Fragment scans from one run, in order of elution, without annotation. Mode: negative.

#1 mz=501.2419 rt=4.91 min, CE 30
255.235:999 337.237:909 59.014:824 141.017:553 61.988:422 113.061:263 287.048:256

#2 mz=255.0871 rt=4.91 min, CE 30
255.233:999

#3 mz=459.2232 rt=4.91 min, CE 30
427.139:999 59.014:859 459.230:641 378.453:228 143.072:208 103.106:198

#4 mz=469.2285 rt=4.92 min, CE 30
59.014:999 61.988:667 293.923:385 57.034:360 76.887:295

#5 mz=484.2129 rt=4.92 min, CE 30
255.233:999 59.014:979 61.989:884 109.870:365 66.970:361

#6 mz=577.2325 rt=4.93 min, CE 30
561.203:999 493.142:550 577.235:309 562.203:149 494.141:79 218.751:73 293.071:69 145.099:63 65.070:54

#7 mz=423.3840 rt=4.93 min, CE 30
423.385:999 61.988:93 120.138:49 109.969:41

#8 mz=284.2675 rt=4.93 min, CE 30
59.014:999 114.131:677 116.082:662 262.148:639

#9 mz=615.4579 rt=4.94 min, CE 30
281.249:999 80.768:618 114.994:590 73.148:572 72.141:567 415.519:532

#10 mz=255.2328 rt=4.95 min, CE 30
255.233:999 255.205:27 255.162:7 255.303:7

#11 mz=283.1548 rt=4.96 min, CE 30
239.165:999

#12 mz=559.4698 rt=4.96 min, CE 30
281.249:999 255.233:937 559.464:584 158.976:322 234.786:311 115.039:296 85.004:291 281.054:280

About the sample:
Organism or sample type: Caenorhabditis elegans
Mass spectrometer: Thermo Orbitrap ID-X Tribrid
Preparation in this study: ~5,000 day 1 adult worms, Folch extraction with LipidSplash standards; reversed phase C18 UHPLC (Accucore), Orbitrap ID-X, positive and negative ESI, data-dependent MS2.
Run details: time: day 1 adult; genotype: wild type; medium: NGM plates with OP50, 51 mM NaCl; material: whole worms (day 1 adults); method: negative mode lipidomics, C18
Project: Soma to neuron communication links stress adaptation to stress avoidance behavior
